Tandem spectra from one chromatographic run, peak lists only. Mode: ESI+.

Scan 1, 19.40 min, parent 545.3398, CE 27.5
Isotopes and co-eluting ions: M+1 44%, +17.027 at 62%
Peak m/z     rel_int
=========================
66.0497      22
97.0080      6
251.0473     7
307.1095     40
363.1723     100
367.1677     6
419.2352     25
423.2302     33
433.2150     5
479.2932     10
489.2782     9

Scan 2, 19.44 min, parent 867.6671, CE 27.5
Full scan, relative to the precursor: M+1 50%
Peak m/z     rel_int
=========================
90.9773      4
521.4576     9
523.4726     5
543.4396     13
545.4549     7
549.4888     8
571.4709     9
799.6797     100

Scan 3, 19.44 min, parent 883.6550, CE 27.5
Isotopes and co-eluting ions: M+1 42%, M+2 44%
Peak m/z     rel_int
=========================
80.9486      100
547.4737     4
549.4891     5
569.4542     4
571.4707     8
825.6959     58

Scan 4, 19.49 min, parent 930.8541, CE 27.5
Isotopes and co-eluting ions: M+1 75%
Peak m/z     rel_int
=========================
102.1283     100

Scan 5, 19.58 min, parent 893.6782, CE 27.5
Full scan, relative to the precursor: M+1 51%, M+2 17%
Peak m/z     rel_int
=========================
547.4731     7
549.4890     12
569.4548     11
571.4708     15
825.6954     100

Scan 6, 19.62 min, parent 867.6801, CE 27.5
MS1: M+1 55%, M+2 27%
Peak m/z     rel_int
=========================
90.9773      4
521.4578     13
543.4395     17
545.4548     5
549.4888     5
571.4717     6
799.6794     100

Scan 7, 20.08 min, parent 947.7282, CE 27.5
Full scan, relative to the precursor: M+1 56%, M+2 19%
Peak m/z     rel_int
=========================
88.1127      5
575.5045     12
597.4866     18
603.5360     5
625.5172     9
879.7423     100

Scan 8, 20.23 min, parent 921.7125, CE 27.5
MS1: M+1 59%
Peak m/z     rel_int
=========================
549.4894     7
571.4708     11
575.5048     7
577.5203     4
597.4868     11
599.5024     7
853.7271     100

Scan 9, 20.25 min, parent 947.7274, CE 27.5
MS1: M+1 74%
Peak m/z     rel_int
=========================
575.5049     11
597.4871     18
603.5367     4
625.5177     8
879.7426     100

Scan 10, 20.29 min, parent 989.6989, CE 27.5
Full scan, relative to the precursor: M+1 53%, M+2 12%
Peak m/z     rel_int
=========================
97.0083      9
549.4889     8
571.4703     10
575.5038     6
577.5198     5
597.4856     11
599.5011     8
853.7264     100

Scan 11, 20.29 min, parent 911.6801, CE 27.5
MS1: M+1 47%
Peak m/z     rel_int
=========================
66.0467      6
80.9486      100
571.4707     5
597.4866     7
853.7267     66

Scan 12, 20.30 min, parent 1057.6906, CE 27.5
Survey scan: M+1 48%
Peak m/z     rel_int
=========================
90.9773      100
158.9644     96
226.9519     28
853.7259     7

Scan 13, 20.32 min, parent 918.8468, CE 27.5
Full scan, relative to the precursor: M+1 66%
Peak m/z     rel_int
=========================
88.0764      9
88.1127      100

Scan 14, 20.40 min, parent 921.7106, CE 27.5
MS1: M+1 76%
Peak m/z     rel_int
=========================
94.8588      4
549.4891     7
571.4710     10
575.5046     7
577.5201     5
597.4867     11
599.5021     7
853.7270     100

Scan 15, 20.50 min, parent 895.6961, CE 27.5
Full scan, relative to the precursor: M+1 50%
Peak m/z     rel_int
=========================
91.9682      4
549.4891     15
551.5052     5
571.4710     18
573.4865     6
827.7114     100

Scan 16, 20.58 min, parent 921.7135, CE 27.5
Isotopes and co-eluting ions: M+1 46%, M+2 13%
Peak m/z     rel_int
=========================
549.4878     7
571.4714     9
575.5046     7
577.5199     6
597.4870     9
599.5020     7
853.7267     100

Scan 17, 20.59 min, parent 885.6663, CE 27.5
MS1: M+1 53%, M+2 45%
Peak m/z     rel_int
=========================
74.0972      7
80.9486      100
97.0071      8
549.4899     6
571.4719     9
573.4859     5
827.7116     53

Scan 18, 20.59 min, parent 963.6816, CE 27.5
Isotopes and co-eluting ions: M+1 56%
Peak m/z     rel_int
=========================
97.0083      10
549.4886     16
551.5048     8
571.4711     23
573.4846     9
827.7112     100

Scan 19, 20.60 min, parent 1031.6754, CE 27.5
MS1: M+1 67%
Peak m/z     rel_int
=========================
90.9773      100
97.0068      5
158.9644     92
226.9518     28
827.7166     5

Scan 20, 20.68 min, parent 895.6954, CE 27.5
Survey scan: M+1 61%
Peak m/z     rel_int
=========================
549.4889     14
551.5045     6
571.4709     20
573.4865     6
827.7114     100

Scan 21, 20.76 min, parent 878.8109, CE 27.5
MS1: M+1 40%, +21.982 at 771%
Peak m/z     rel_int
=========================
74.0972      100
81.0707      4
95.0862      4
102.1282     5
109.1016     4

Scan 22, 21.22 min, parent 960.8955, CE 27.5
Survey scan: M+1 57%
Peak m/z     rel_int
=========================
102.1283     100

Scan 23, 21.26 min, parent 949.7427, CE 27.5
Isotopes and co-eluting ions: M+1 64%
Peak m/z     rel_int
=========================
88.1127      5
577.5200     12
599.5020     14
603.5361     6
625.5180     10
881.7580     100

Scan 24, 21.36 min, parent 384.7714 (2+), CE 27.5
Peak m/z     rel_int
=========================
62.0609      9
65.7159      4
65.7178      23
97.0082      8
102.0919     100
123.1172     21
202.1076     8
234.1776     10
284.1864     9
384.7727     52
585.3757     36
586.3777     7

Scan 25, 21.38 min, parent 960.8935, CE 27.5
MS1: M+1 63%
Peak m/z     rel_int
=========================
102.1283     100

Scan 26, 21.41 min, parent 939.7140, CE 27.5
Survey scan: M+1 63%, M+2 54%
Peak m/z     rel_int
=========================
80.9486      100
97.0067      5
577.5201     7
599.5024     11
625.5175     6
881.7584     75

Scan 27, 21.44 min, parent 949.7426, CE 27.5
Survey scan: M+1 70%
Peak m/z     rel_int
=========================
97.0068      4
577.5201     11
599.5022     16
603.5364     6
625.5179     10
881.7581     100

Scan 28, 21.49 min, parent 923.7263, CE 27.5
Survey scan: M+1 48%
Peak m/z     rel_int
=========================
95.0828      4
551.5058     6
573.4868     7
577.5203     13
599.5023     18
855.7425     100

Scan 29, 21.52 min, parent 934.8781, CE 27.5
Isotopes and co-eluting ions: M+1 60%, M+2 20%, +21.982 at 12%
Peak m/z     rel_int
=========================
102.1283     100

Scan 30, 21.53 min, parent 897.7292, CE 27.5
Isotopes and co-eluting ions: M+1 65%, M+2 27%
Peak m/z     rel_int
=========================
63.0376      37
65.9818      43
71.0864      51
81.0705      54
95.0863      91
97.0058      100
97.0090      86
109.1017     40
218.0340     45
226.9519     71
381.9681     42
459.1543     50
651.1600     43
687.4847     44
829.7202     51

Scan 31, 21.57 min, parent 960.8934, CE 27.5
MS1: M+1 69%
Peak m/z     rel_int
=========================
102.1283     100

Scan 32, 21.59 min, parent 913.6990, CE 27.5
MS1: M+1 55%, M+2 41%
Peak m/z     rel_int
=========================
80.9486      100
577.5199     7
599.5015     11
855.7426     57

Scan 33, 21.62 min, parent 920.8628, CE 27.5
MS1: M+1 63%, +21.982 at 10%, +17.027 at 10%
Peak m/z     rel_int
=========================
88.0764      9
88.1128      100

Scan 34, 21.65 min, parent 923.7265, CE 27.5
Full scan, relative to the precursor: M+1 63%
Peak m/z     rel_int
=========================
66.0186      5
88.1127      4
551.5045     6
573.4864     6
577.5201     14
599.5020     15
855.7424     100

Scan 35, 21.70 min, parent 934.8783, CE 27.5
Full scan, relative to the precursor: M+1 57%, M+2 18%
Peak m/z     rel_int
=========================
102.1283     100

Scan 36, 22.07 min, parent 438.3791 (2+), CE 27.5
Peak m/z     rel_int
=========================
65.8117      12
65.8136      21
80.9486      12
89.0604      66
90.9773      10
97.0061      7
97.0095      5
107.0708     5
107.9673     9
128.9538     5
133.0863     100
149.1178     14
151.0970     9
158.9644     11
177.1125     17
195.1232     7
216.9233     11
226.9518     7
239.1494     99

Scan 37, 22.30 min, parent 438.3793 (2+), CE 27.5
Peak m/z     rel_int
=========================
65.9206      5
65.9221      28
80.9485      16
89.0604      76
90.9773      17
97.0077      9
107.9673     12
133.0863     92
149.1178     6
151.0968     10
158.9643     11
175.9546     4
177.1125     14
195.1233     8
216.9233     16
226.9519     6
239.1494     100

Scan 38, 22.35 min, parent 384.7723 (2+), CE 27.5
Peak m/z     rel_int
=========================
62.0609      8
66.3955      11
81.0707      5
84.0815      6
102.0919     100
123.1173     23
184.1699     4
193.1391     4
202.1079     9
234.1784     6
284.1863     7
384.7727     38
585.3752     29
586.3805     7

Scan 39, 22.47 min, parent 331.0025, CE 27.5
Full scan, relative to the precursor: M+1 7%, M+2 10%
Peak m/z     rel_int
=========================
80.9486      8
98.9848      100
159.0209     4
159.0420     28
174.9927     6
176.9896     12
178.9021     6
215.0836     4

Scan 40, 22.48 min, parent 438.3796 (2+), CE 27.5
Peak m/z     rel_int
=========================
66.3974      16
66.4041      4
66.4055      5
80.9486      19
89.0604      71
90.9773      12
97.0056      5
97.0085      5
98.9195      5
107.0709     4
107.9673     8
133.0863     94
149.1177     11
151.0969     9
158.9645     11
177.1125     20
195.1232     7
216.9233     14
226.9522     5
239.1494     100

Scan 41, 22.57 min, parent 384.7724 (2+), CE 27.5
Peak m/z     rel_int
=========================
62.0609      5
66.3947      5
66.3969      7
81.0706      5
97.0075      5
102.0919     100
123.1173     15
202.1075     9
234.1779     5
284.1863     5
384.7731     46
585.3762     29
586.3787     8

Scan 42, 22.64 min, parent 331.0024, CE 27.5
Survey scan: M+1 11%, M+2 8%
Peak m/z     rel_int
=========================
80.9486      8
97.0062      6
98.9848      100
159.0421     26
174.9925     4
176.9897     11
178.9024     5

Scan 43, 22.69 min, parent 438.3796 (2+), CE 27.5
Peak m/z     rel_int
=========================
66.3961      4
66.3978      17
80.9486      16
89.0604      70
90.9773      14
107.0709     6
107.9674     13
133.0863     91
149.1176     10
151.0968     11
158.9644     9
177.1125     15
195.1233     8
216.9227     12
226.9523     5
239.1494     100

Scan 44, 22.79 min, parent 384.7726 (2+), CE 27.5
Peak m/z     rel_int
=========================
62.0609      7
81.0706      6
97.0077      8
102.0919     100
123.1171     17
128.1075     4
202.1079     11
234.1777     7
234.6797     4
284.1861     8
384.7727     40
585.3755     27

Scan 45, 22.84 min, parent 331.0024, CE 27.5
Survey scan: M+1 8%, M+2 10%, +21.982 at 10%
Peak m/z     rel_int
=========================
80.9486      10
98.9848      100
159.0420     24
174.9924     6
176.9897     12
178.9026     4

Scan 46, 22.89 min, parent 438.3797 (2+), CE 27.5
Peak m/z     rel_int
=========================
66.3970      5
66.3993      12
66.4066      6
66.4080      4
80.9486      17
89.0604      68
90.9773      12
97.0079      6
107.9673     11
133.0863     97
149.1175     10
151.0969     11
158.9645     8
177.1125     18
195.1230     6
216.9231     15
226.9516     5
239.1493     100

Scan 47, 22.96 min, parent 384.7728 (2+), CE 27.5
Peak m/z     rel_int
=========================
62.0608      6
65.6042      7
65.6062      16
81.0706      5
97.0079      7
102.0919     100
123.1172     18
128.1073     4
193.1387     6
202.1076     9
234.1783     8
284.1860     7
384.7729     38
585.3762     29
586.3771     4

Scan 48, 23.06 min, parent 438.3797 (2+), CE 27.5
Peak m/z     rel_int
=========================
66.3985      18
80.9486      17
89.0604      72
90.9773      10
97.0088      5
107.0707     5
107.9673     16
128.9538     5
133.0863     97
149.1176     10
151.0968     11
158.9645     13
177.1125     18
195.1229     6
216.9233     14
239.1493     100

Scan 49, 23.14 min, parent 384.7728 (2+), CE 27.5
Peak m/z     rel_int
=========================
62.0610      6
66.3995      8
81.0706      6
102.0919     100
123.1172     18
128.1074     4
184.1701     4
193.1391     4
202.1079     11
234.1783     7
284.1866     7
384.7729     42
585.3759     27
586.3784     9

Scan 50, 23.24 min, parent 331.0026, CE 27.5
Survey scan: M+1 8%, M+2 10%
Peak m/z     rel_int
=========================
80.9486      9
98.9848      100
159.0420     28
174.9929     5
176.9897     14
178.9024     6

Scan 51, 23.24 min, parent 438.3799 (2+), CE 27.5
Peak m/z     rel_int
=========================
65.7127      31
80.9487      9
89.0604      71
90.9773      9
97.0053      4
97.0086      7
107.0708     5
107.9674     6
133.0863     100
149.1176     9
151.0969     8
158.9645     7
177.1125     20
195.1233     5
216.9232     10
239.1494     84

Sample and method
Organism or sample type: Homo sapiens
MS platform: Thermo Q Exactive Orbitrap
Treatment: adipogenic differentiation cocktail
Method: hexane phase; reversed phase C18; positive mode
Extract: hexane phase
Time: day 12
Strain: TERT-hWA
Material: Adipocyte spheroids
Study: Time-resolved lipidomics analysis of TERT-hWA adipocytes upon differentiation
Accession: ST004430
